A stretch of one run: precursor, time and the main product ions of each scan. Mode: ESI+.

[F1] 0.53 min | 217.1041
138.0543 / 100; 154.0479 / 24; 136.0414 / 15; 152.0741 / 12; 139.0547 / 8; 122.0631 / 7; 110.0607 / 5; 92.0493 / 5; 94.0675 / 5; 155.0543 / 4

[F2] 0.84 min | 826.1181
622.0281 / 100; 188.0703 / 41; 205.0952 / 13; 623.0327 / 12; 146.0596 / 5; 189.0737 / 5; 624.0295 / 3; 644.0103 / 3

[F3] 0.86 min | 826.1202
622.0293 / 100; 188.0697 / 46; 623.0342 / 15; 205.0964 / 11; 189.0721 / 5; 146.0611 / 5; 644.0089 / 2; 540.0068 / 2

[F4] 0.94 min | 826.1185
622.0276 / 100; 188.0699 / 32; 203.0512 / 12; 146.0603 / 11; 623.0389 / 9; 644.0107 / 9; 624.0388 / 7; 189.0665 / 5; 204.0381 / 5; 643.9277 / 5; 606.4935 / 5

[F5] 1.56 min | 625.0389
622.0294 / 100; 623.0323 / 33; 540.0059 / 18; 477.9892 / 8; 558.0172 / 7; 393.9686 / 6; 541.0077 / 6; 455.9882 / 5; 475.9916 / 4; 331.9513 / 3; 415.9727 / 3; 413.9726 / 3; 289.9424 / 2; 351.9597 / 2

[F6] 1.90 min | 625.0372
622.0288 / 100; 623.0315 / 34; 540.0048 / 16; 558.0175 / 6; 477.9899 / 6; 475.9927 / 5; 393.9709 / 4; 541.0082 / 4; 331.9543 / 3; 455.9886 / 3; 413.9785 / 3; 415.9733 / 2

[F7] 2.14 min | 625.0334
622.0284 / 100; 623.0314 / 31; 540.0059 / 14; 477.9922 / 6; 558.0142 / 5; 475.9916 / 4; 541.0079 / 4; 393.9699 / 4; 455.9897 / 3; 413.9789 / 2; 415.9674 / 2; 331.9565 / 2

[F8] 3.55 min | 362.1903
233.0693 / 100; 94.0779 / 87; 277.0988 / 77; 173.0973 / 70; 241.0981 / 66; 117.0958 / 65; 253.1361 / 65; 239.0929 / 64

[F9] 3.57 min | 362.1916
299.1389 / 100; 241.0959 / 26; 225.0753 / 24; 225.1015 / 24; 242.1043 / 21; 283.1009 / 17; 255.1131 / 17; 284.1149 / 16; 300.1402 / 15; 271.1442 / 14; 240.1265 / 14; 256.1253 / 13; 300.1201 / 13; 239.1160 / 13; 226.0797 / 13; 257.1276 / 12; 212.1339 / 10; 227.0821 / 9; 243.1161 / 9; 297.1246 / 9; 240.0980 / 9; 325.1178 / 9

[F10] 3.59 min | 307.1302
215.0817 / 100; 243.0740 / 73; 187.0793 / 14; 162.0559 / 13; 134.0639 / 11; 244.0806 / 8; 162.0323 / 8; 146.0613 / 6; 188.0935 / 6; 134.0455 / 5; 247.0899 / 5; 238.0754 / 5; 232.0865 / 5; 197.0695 / 5; 246.9124 / 5

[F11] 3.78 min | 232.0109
134.0475 / 100; 149.0346 / 93; 200.0378 / 73; 199.0321 / 53; 150.0412 / 53; 232.0110 / 30; 184.0446 / 24; 133.0392 / 24; 135.0495 / 13; 164.0028 / 12; 182.0134 / 11; 165.0113 / 11; 105.0434 / 8; 122.0242 / 8; 201.0436 / 8; 136.0083 / 7; 145.0337 / 6; 181.0055 / 6; 95.0393 / 4; 215.0092 / 4; 197.0022 / 4; 121.0432 / 4

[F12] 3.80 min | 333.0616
241.0954 / 100; 255.1114 / 58; 226.0721 / 46; 333.0612 / 38; 240.0871 / 36; 227.1172 / 35; 213.0998 / 28; 283.1029 / 21; 212.0937 / 18; 210.0941 / 13; 242.1030 / 12; 229.0972 / 11; 256.1155 / 10; 227.0767 / 10; 197.0854 / 10; 211.0846 / 7; 241.0568 / 7; 170.0876 / 7; 198.0768 / 7; 238.0995 / 7; 184.1094 / 7; 228.1223 / 6

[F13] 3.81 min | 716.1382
333.0619 / 100; 406.0627 / 99; 253.9926 / 44; 192.0618 / 37; 222.0183 / 33; 388.0536 / 23; 334.0627 / 18; 407.0605 / 17; 207.0472 / 11; 200.0327 / 9; 138.0511 / 9; 223.0224 / 7; 335.0650 / 6; 389.0593 / 6; 368.0533 / 5; 405.9896 / 4; 254.9850 / 4; 408.0683 / 4; 687.1038 / 4; 255.0130 / 3; 501.5832 / 3; 153.0856 / 3

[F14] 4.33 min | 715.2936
337.1154 / 100; 369.1408 / 57; 338.1168 / 24; 370.1438 / 16; 180.0996 / 11; 120.0812 / 6; 299.1387 / 5; 201.0455 / 5; 337.0473 / 4; 369.1039 / 4; 281.1321 / 4; 370.0989 / 3; 144.0750 / 3; 498.4602 / 3; 713.3024 / 3

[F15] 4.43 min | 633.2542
329.1487 / 100; 202.0858 / 32; 330.1480 / 21; 345.1436 / 21; 325.1526 / 21; 204.0614 / 17; 387.1965 / 16; 346.1476 / 11; 331.1580 / 11; 270.1205 / 9; 271.1023 / 8; 283.1039 / 7; 272.1167 / 7; 226.0849 / 7; 603.3083 / 7; 327.1685 / 7; 203.0906 / 6; 213.0992 / 6; 315.1338 / 6; 339.1992 / 5; 285.1279 / 5; 386.1761 / 5

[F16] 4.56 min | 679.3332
192.1013 / 100; 301.1549 / 30; 343.1629 / 24; 264.0861 / 22; 193.1050 / 16; 317.1831 / 14; 429.1682 / 12; 389.1713 / 10; 220.0950 / 9; 492.2445 / 8; 302.1586 / 8; 166.0835 / 7; 367.1613 / 7; 554.2429 / 7; 327.1681 / 7; 204.1021 / 6; 266.1030 / 6; 357.1843 / 6; 390.1760 / 5; 194.1179 / 4; 518.2297 / 4; 265.0921 / 4

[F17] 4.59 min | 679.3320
192.1014 / 100; 301.1535 / 31; 343.1656 / 25; 264.0842 / 19; 429.1656 / 18; 317.1863 / 17; 193.1043 / 15; 204.0988 / 14; 554.2508 / 13; 389.1679 / 12; 430.1729 / 11; 220.0951 / 10; 357.1781 / 10; 367.1673 / 10; 492.2525 / 10; 266.1021 / 9; 166.0860 / 7; 302.1566 / 7; 248.0936 / 6; 411.1583 / 6; 344.1638 / 5; 318.1866 / 5

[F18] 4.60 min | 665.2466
315.0971 / 100; 315.1335 / 96; 188.0698 / 55; 233.0918 / 54; 205.0961 / 27; 291.0954 / 23; 232.0838 / 19; 333.1059 / 19; 316.1346 / 18; 316.1062 / 13; 425.1322 / 10; 187.0874 / 8; 162.0564 / 8; 234.0936 / 8; 269.0938 / 8; 443.1449 / 7; 317.1391 / 6; 215.0883 / 6; 160.0752 / 6; 146.0534 / 6; 189.1035 / 6; 287.1386 / 6

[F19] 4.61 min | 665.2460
315.1318 / 100; 315.0978 / 94; 188.0708 / 52; 233.0912 / 38; 291.0966 / 24; 205.0973 / 24; 316.1342 / 20; 333.1101 / 16; 443.1444 / 14; 187.0875 / 12; 232.0809 / 12; 269.0937 / 11; 316.1008 / 9; 287.1403 / 8; 206.0969 / 8; 234.0959 / 7; 215.0800 / 7; 425.1271 / 7; 162.0523 / 6; 622.0331 / 6; 317.1121 / 6; 207.1126 / 5

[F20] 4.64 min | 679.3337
192.1012 / 100; 343.1638 / 24; 264.0852 / 23; 301.1536 / 16; 193.1051 / 16; 429.1673 / 14; 389.1681 / 13; 317.1845 / 13; 492.2488 / 10; 357.1812 / 9; 554.2522 / 9; 220.0963 / 8; 248.0898 / 7; 204.1003 / 7; 411.1551 / 7; 166.0891 / 6; 430.1718 / 6; 266.0985 / 6; 344.1613 / 5; 367.1624 / 5; 390.1750 / 5; 536.2408 / 5

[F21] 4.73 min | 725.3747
208.0956 / 100; 343.1603 / 24; 591.3251 / 17; 292.1174 / 15; 344.1733 / 12; 310.1262 / 9; 162.0896 / 8; 264.1248 / 7; 467.2421 / 7; 293.1224 / 6; 265.1230 / 6; 651.2942 / 5; 468.2419 / 4; 313.1294 / 4; 120.0806 / 3; 185.0890 / 3; 341.1658 / 3; 209.0919 / 3; 417.2090 / 3; 258.0970 / 3; 299.1381 / 3; 418.2193 / 3

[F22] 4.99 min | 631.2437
345.1428 / 100; 299.1381 / 17; 381.3153 / 17; 399.3257 / 14; 346.1459 / 13; 241.0988 / 10; 269.0898 / 8; 382.3242 / 7; 313.1514 / 7; 213.1609 / 6; 315.1356 / 6; 284.1252 / 5; 255.1085 / 5; 538.2552 / 4; 385.2105 / 4; 285.1258 / 4; 228.0810 / 4; 141.0200 / 4; 417.3338 / 3; 301.1158 / 3; 267.1098 / 3; 327.1245 / 3

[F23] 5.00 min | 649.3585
234.1116 / 100; 192.1021 / 17; 236.1261 / 14; 235.1183 / 11; 343.1700 / 10; 299.1395 / 9; 359.1952 / 9; 381.1796 / 6; 218.1145 / 6; 237.1219 / 5; 399.1967 / 5; 475.3397 / 4; 176.1119 / 4; 400.1920 / 4; 275.1362 / 4; 315.1053 / 3; 315.1666 / 3; 148.0036 / 3; 471.1943 / 3; 301.1557 / 3; 217.1075 / 3; 401.1988 / 3

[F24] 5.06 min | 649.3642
234.1126 / 100; 192.0986 / 19; 235.1111 / 15; 299.1395 / 12; 359.1933 / 12; 218.1162 / 10; 236.1253 / 10; 399.1887 / 9; 343.1670 / 9; 301.1495 / 8; 445.2033 / 7; 506.2659 / 6; 381.1732 / 6; 194.1144 / 5; 300.1411 / 4; 238.1046 / 4; 429.1790 / 4; 218.0938 / 4; 284.1138 / 3; 330.1477 / 3; 216.1057 / 3; 193.0862 / 3

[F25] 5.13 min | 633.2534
299.1378 / 100; 301.1185 / 56; 633.2544 / 31; 283.1050 / 30; 255.1127 / 23; 300.1409 / 19; 301.1509 / 18; 315.1336 / 13; 285.1216 / 11; 241.0948 / 10; 443.1439 / 9; 302.1317 / 8; 273.1137 / 8; 429.1616 / 8; 284.1133 / 7; 425.1387 / 7; 257.1304 / 7; 431.1853 / 6; 317.1096 / 6; 411.1505 / 6; 269.1171 / 6; 187.0869 / 6

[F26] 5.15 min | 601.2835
299.1402 / 100; 476.2151 / 45; 313.1549 / 33; 477.2211 / 23; 285.1207 / 21; 297.1201 / 21; 300.1426 / 19; 387.3216 / 16; 404.1983 / 16; 478.2243 / 16; 418.2141 / 15; 360.2090 / 14; 346.1893 / 13; 479.2317 / 13; 298.1328 / 12; 286.1255 / 10; 344.1730 / 9; 582.2711 / 9; 311.1340 / 8; 351.3069 / 8; 599.2828 / 7; 330.1597 / 7

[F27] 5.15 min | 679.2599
329.1099 / 100; 315.1338 / 47; 188.0717 / 37; 330.1185 / 21; 115.0378 / 19; 233.0937 / 18; 269.0934 / 17; 529.2065 / 17; 305.1155 / 15; 187.0820 / 14; 301.1490 / 13; 162.0554 / 13; 316.1395 / 11; 297.0888 / 10; 232.0794 / 9; 511.2010 / 8; 235.1089 / 8; 205.0976 / 7; 347.1213 / 7; 341.1127 / 6; 530.1946 / 6; 554.9303 / 6

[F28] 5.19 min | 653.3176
443.1789 / 100; 445.1971 / 87; 301.1535 / 77; 530.2472 / 37; 446.1994 / 26; 444.1857 / 24; 329.1510 / 24; 302.1591 / 20; 415.1860 / 18; 385.1735 / 14; 328.1373 / 13; 653.3116 / 13; 413.1695 / 12; 288.1461 / 11; 443.1268 / 11; 330.1490 / 11; 209.1291 / 10; 531.2540 / 10; 383.1570 / 10; 299.1383 / 9; 115.0384 / 9; 317.1490 / 8

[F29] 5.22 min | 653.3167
443.1807 / 100; 301.1512 / 93; 445.1973 / 75; 530.2562 / 38; 299.1390 / 37; 300.1429 / 31; 451.1486 / 27; 446.1954 / 25; 329.1460 / 24; 413.1704 / 23; 444.1796 / 21; 328.1416 / 18; 385.1762 / 16; 443.1230 / 15; 303.1305 / 13; 651.4310 / 13; 415.1830 / 12; 302.1553 / 12; 194.1181 / 11; 322.1243 / 11; 416.1840 / 11; 190.0839 / 11

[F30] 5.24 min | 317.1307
299.1379 / 100; 180.1000 / 50; 300.1430 / 29; 240.0500 / 28; 187.0871 / 27; 271.1426 / 25; 212.1315 / 25; 240.1250 / 21; 271.1208 / 20; 183.0917 / 17; 191.0796 / 17; 239.1172 / 16; 211.1214 / 16; 227.1220 / 15; 163.0860 / 14; 118.0686 / 13; 197.1022 / 13; 211.0837 / 13; 189.0969 / 12; 196.1031 / 12; 174.0891 / 11; 124.0781 / 11

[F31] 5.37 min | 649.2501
299.1402 / 100; 300.1444 / 25; 326.1289 / 11; 428.1558 / 7; 429.1638 / 6; 301.1285 / 5; 255.1130 / 5; 649.2543 / 4; 205.1004 / 4; 327.1323 / 4; 285.1223 / 4; 445.1993 / 3; 286.1284 / 3; 315.0991 / 3; 271.1496 / 3; 443.1832 / 3; 325.1154 / 2; 384.1692 / 2

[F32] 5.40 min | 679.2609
329.1455 / 100; 329.1136 / 93; 315.1325 / 48; 188.0695 / 47; 233.0911 / 40; 315.0999 / 28; 301.1528 / 26; 297.1233 / 26; 205.0968 / 24; 330.1502 / 21; 330.1173 / 21; 269.1274 / 21; 457.1647 / 18; 207.1110 / 18; 316.1343 / 17; 511.1888 / 15; 115.0400 / 14; 187.0854 / 14; 529.2037 / 14; 439.1483 / 13; 241.0928 / 13; 297.0915 / 13

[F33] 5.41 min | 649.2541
299.1387 / 100; 313.1527 / 26; 445.1922 / 18; 300.1418 / 17; 441.1622 / 13; 443.1762 / 13; 301.1572 / 11; 190.0885 / 10; 314.1552 / 10; 331.1264 / 9; 188.0690 / 8; 233.0954 / 7; 327.1161 / 7; 444.1787 / 7; 271.1048 / 7; 285.1213 / 6; 269.1293 / 6; 315.0944 / 6; 136.0741 / 6; 326.1179 / 6; 359.1652 / 5; 511.1906 / 5

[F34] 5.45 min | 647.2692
299.1375 / 100; 300.1430 / 31; 647.2644 / 21; 285.1235 / 15; 301.1175 / 14; 283.1043 / 13; 329.1516 / 12; 327.1346 / 12; 255.1057 / 11; 190.0851 / 11; 441.1648 / 10; 299.1025 / 10; 331.1272 / 9; 442.1607 / 9; 205.0961 / 8; 357.1808 / 8; 315.1025 / 8; 187.0845 / 8; 315.1324 / 8; 273.1190 / 7; 271.1433 / 7; 188.0698 / 6

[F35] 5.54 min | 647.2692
313.1537 / 100; 299.1369 / 31; 314.1561 / 15; 441.1647 / 14; 315.1324 / 10; 647.2742 / 9; 443.1788 / 8; 301.1218 / 7; 315.0946 / 7; 300.1443 / 7; 255.1105 / 6; 283.1113 / 6; 271.1089 / 5; 136.0776 / 5; 148.0711 / 5; 229.0949 / 5; 188.0713 / 5; 217.0954 / 4; 300.1263 / 4; 297.1257 / 4; 187.0927 / 4; 645.2939 / 4

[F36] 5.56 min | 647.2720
299.1382 / 100; 647.2715 / 26; 300.1422 / 18; 441.1638 / 13; 443.1795 / 11; 327.1353 / 10; 255.1120 / 10; 301.1189 / 9; 190.0852 / 7; 313.1532 / 7; 286.1288 / 5; 205.0946 / 5; 329.1516 / 5; 413.1690 / 5; 285.1245 / 4; 283.1088 / 4; 331.1273 / 4; 442.1674 / 4; 271.1464 / 3; 284.1118 / 3; 271.1082 / 3; 207.1125 / 3

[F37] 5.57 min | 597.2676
313.1546 / 100; 597.2729 / 23; 297.1230 / 19; 314.1593 / 13; 299.1396 / 12; 298.1285 / 10; 227.1204 / 8; 285.1225 / 7; 301.1505 / 7; 311.1379 / 7; 312.1425 / 7; 268.1162 / 5; 241.1341 / 5; 267.1116 / 4; 582.2413 / 4; 300.1439 / 4; 283.1094 / 4; 225.1077 / 3; 582.2772 / 3; 524.2317 / 3; 384.3341 / 3; 463.2126 / 3

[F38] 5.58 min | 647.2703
299.1380 / 100; 647.2695 / 23; 300.1411 / 20; 441.1642 / 13; 443.1811 / 10; 301.1177 / 10; 255.1123 / 10; 327.1330 / 8; 190.0852 / 7; 205.0964 / 7; 286.1300 / 6; 329.1468 / 5; 285.1227 / 4; 331.1289 / 4; 413.1702 / 4; 271.1434 / 3; 442.1689 / 3; 271.1079 / 3; 283.1072 / 3; 115.0378 / 3; 444.1846 / 3; 328.1387 / 3

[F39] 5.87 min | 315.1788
125.0223 / 100; 167.0353 / 41; 139.0375 / 14; 111.0444 / 9; 97.0297 / 8; 126.0239 / 6; 167.0056 / 5; 115.0365 / 4; 147.1166 / 4; 169.0456 / 4; 168.0369 / 3; 88.0728 / 3; 157.0530 / 3; 109.1018 / 3; 215.0176 / 3

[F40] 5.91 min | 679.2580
329.1486 / 100; 315.0948 / 59; 233.0946 / 39; 330.1522 / 28; 188.0754 / 22; 184.0730 / 22; 205.0945 / 20; 301.1535 / 19; 269.1225 / 18; 601.2259 / 15; 297.1270 / 14; 291.0922 / 14; 333.1042 / 13; 622.0343 / 12; 162.0639 / 12; 544.2265 / 12; 313.1216 / 10; 543.2192 / 9; 120.0789 / 9; 302.1544 / 9; 115.0402 / 9; 512.2010 / 8

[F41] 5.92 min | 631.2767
299.1368 / 100; 313.1517 / 22; 331.1284 / 21; 300.1421 / 17; 327.1690 / 16; 313.1176 / 16; 271.1384 / 10; 301.1481 / 9; 231.1113 / 9; 332.1337 / 9; 285.1216 / 8; 241.0985 / 7; 315.1363 / 7; 255.1137 / 7; 301.1111 / 6; 215.0849 / 5; 273.0824 / 5; 281.1236 / 4; 214.0936 / 4; 213.0986 / 4; 464.2089 / 4; 414.9350 / 4

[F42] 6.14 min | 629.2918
313.1519 / 100; 104.1036 / 25; 299.1391 / 19; 285.1273 / 11; 314.1534 / 11; 317.1506 / 10; 314.1328 / 8; 314.0685 / 8; 145.0960 / 7; 367.1525 / 7; 184.0742 / 6; 203.0078 / 6; 248.0961 / 6; 476.2402 / 6; 516.3056 / 5; 466.2010 / 5; 300.1396 / 5; 203.1003 / 5

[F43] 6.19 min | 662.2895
313.1539 / 100; 314.1572 / 25; 255.1140 / 16; 457.1920 / 15; 315.1309 / 13; 455.1802 / 12; 300.1459 / 9; 184.0739 / 8; 205.0973 / 8; 662.2839 / 8; 190.0863 / 8; 301.1528 / 7; 329.1490 / 6; 341.1496 / 6; 299.1413 / 6; 340.1450 / 6; 427.1831 / 5; 229.0940 / 5; 383.1612 / 5; 458.2012 / 5; 331.1294 / 4; 271.1057 / 4

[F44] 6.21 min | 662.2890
313.1543 / 100; 184.0726 / 33; 314.1563 / 27; 457.1971 / 19; 329.1458 / 18; 255.1124 / 18; 455.1738 / 12; 300.1427 / 12; 315.1382 / 11; 205.0996 / 9; 190.0850 / 8; 283.1076 / 7; 662.2955 / 7; 315.0972 / 7; 341.1464 / 6; 381.1428 / 6; 529.2357 / 6; 129.1027 / 6; 233.0887 / 6; 427.1876 / 5; 301.1546 / 5; 136.0742 / 5

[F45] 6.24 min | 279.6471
184.0727 / 100; 124.9997 / 73; 190.9637 / 45; 216.9778 / 37; 240.1015 / 26; 136.9318 / 22; 172.9508 / 20; 104.1068 / 18; 181.0227 / 18; 198.9653 / 15; 98.9837 / 12; 154.9443 / 12; 257.0999 / 11; 165.0004 / 10; 162.9436 / 9; 188.9264 / 8; 180.9586 / 8; 149.0102 / 8; 210.9679 / 7; 228.9829 / 7; 185.0766 / 7; 118.9197 / 6

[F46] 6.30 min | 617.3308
194.1184 / 100; 492.2575 / 91; 313.1595 / 49; 540.0098 / 36; 475.9962 / 31; 299.1392 / 30; 493.2636 / 29; 317.1894 / 26; 478.0005 / 24; 393.9623 / 23; 314.1592 / 20; 331.9611 / 15; 458.0033 / 14; 558.0383 / 13; 184.0761 / 12; 415.9697 / 11; 300.1502 / 11; 133.0867 / 11; 93.0728 / 10; 288.9955 / 10; 160.0831 / 10

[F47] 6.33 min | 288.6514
184.0710 / 100; 214.9405 / 100; 256.0012 / 92; 104.1072 / 42; 125.0007 / 40; 237.9910 / 38; 188.9225 / 33; 252.9527 / 30; 232.9506 / 29; 274.0164 / 28; 181.0244 / 23; 240.0950 / 23; 190.9625 / 19; 216.9781 / 19; 206.9316 / 17; 196.9294 / 17; 212.9464 / 17; 178.9163 / 15; 270.9635 / 15; 257.0039 / 14; 170.9179 / 14; 215.9429 / 13

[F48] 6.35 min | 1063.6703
520.3381 / 100; 544.3384 / 93; 184.0723 / 48; 521.3417 / 26; 104.1066 / 25; 545.3418 / 25; 1063.6687 / 16; 542.3200 / 14; 502.3279 / 6; 526.3279 / 5; 483.2476 / 5; 546.3445 / 5; 522.3446 / 5; 543.3237 / 5; 185.0762 / 3

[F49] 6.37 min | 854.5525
542.3210 / 100; 483.2471 / 89; 543.3237 / 29; 104.1069 / 27; 484.2502 / 20; 544.3251 / 4; 146.9820 / 4; 485.2522 / 3

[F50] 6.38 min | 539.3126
483.2581 / 100; 104.1067 / 58; 146.9805 / 36; 337.2747 / 22; 184.0735 / 15; 439.2262 / 8; 502.3335 / 5; 473.2067 / 5; 216.9790 / 5; 484.2572 / 5; 245.2158 / 5; 483.1958 / 5; 502.2894 / 5; 380.2599 / 4; 373.1768 / 4; 337.2258 / 3

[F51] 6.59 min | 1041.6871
496.3395 / 100; 546.3548 / 78; 184.0734 / 73; 104.1072 / 47; 547.3617 / 26; 497.3438 / 19; 518.3246 / 12; 459.2495 / 7; 185.0793 / 7; 478.3266 / 6; 498.3486 / 5; 544.3323 / 5; 519.3175 / 4; 510.3582 / 3; 522.3563 / 3; 528.3417 / 3; 548.3472 / 3; 258.1035 / 3; 198.0869 / 3; 568.3391 / 2; 460.2514 / 2

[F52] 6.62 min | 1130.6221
518.3210 / 100; 184.0726 / 85; 522.3546 / 38; 459.2483 / 37; 519.3251 / 26; 104.1066 / 19; 460.2504 / 9; 520.3336 / 8; 523.3572 / 4; 544.3378 / 3

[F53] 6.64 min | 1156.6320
544.3374 / 100; 485.2643 / 44; 545.3436 / 26; 486.2724 / 10; 146.9824 / 9; 546.3503 / 6; 339.2907 / 5; 184.0733 / 4; 104.1098 / 3; 542.3220 / 3; 483.2529 / 2; 86.1006 / 2; 361.2806 / 2

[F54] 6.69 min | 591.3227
301.1524 / 100; 180.1001 / 42; 302.1565 / 24; 303.1685 / 19; 299.1365 / 10; 184.0723 / 7; 300.1447 / 5; 181.1016 / 5; 466.2306 / 5; 467.2316 / 5; 273.1521 / 4; 124.0738 / 3; 304.1721 / 2; 147.0988 / 2; 473.1831 / 2

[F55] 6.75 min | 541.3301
485.2655 / 100; 104.1091 / 52; 339.2903 / 32; 146.9828 / 20; 504.3445 / 13; 184.0741 / 12; 486.2690 / 7; 339.2190 / 5; 475.2134 / 5; 216.9808 / 5; 505.3512 / 4; 441.2466 / 3; 504.2829 / 3; 240.1012 / 3; 105.1121 / 3; 228.9793 / 2

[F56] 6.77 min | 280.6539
149.0208 / 100; 184.0726 / 58; 190.9601 / 40; 216.9773 / 35; 228.9763 / 13; 198.9674 / 13; 172.9554 / 13; 154.9428 / 13; 121.0247 / 9; 162.9454 / 9; 104.1079 / 8; 136.9336 / 8; 124.9987 / 8; 150.0301 / 8; 131.0001 / 5; 118.9245 / 5; 109.1001 / 5; 244.0342 / 5; 254.9966 / 5; 214.9619 / 5; 187.0349 / 4; 217.9862 / 4

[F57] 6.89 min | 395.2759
395.2744 / 100; 184.0729 / 37; 155.0101 / 12; 264.2668 / 7; 313.2012 / 6; 216.9737 / 6; 125.0007 / 6; 190.9583 / 6; 163.0127 / 5; 347.1830 / 5

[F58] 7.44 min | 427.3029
427.3036 / 100; 184.0746 / 12; 189.0028 / 8; 104.1084 / 5; 216.9787 / 4; 86.0978 / 4; 105.0689 / 4; 264.2795 / 3; 257.0717 / 3

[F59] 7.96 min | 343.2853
184.0721 / 100; 264.2666 / 60; 124.9974 / 14; 265.2707 / 13; 185.0767 / 7; 86.0899 / 6; 256.2639 / 5; 202.0875 / 4; 98.9779 / 3; 82.0590 / 3; 123.1175 / 3; 236.2413 / 3; 79.0455 / 3; 107.0814 / 3; 264.2012 / 3; 262.2514 / 2; 220.0334 / 2; 80.0429 / 2; 86.0660 / 2

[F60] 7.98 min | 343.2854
184.0722 / 100; 264.2689 / 40; 124.9976 / 14; 265.2737 / 10; 185.0732 / 6; 86.0949 / 4; 98.9837 / 3; 236.2349 / 3; 109.0899 / 2

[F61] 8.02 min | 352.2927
184.0726 / 100; 264.2667 / 57; 124.9990 / 19; 265.2705 / 13; 185.0755 / 6; 86.0965 / 5; 256.2632 / 2

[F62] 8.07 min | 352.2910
184.0728 / 100; 264.2681 / 62; 124.9987 / 16; 265.2700 / 11; 185.0758 / 7; 86.0968 / 4; 236.2383 / 3; 98.9826 / 3; 96.0788 / 3; 256.2597 / 2

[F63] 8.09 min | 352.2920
184.0711 / 100; 264.2654 / 53; 124.9985 / 16; 265.2697 / 10; 185.0748 / 7; 98.9834 / 3; 256.2630 / 3; 86.0945 / 3

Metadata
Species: Homo sapiens
Instrument: maXis
Sample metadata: material: plasma
Study: S aureus infection biomarkers
Tags: GNPS, Metabolomics, plasma, human
Accession: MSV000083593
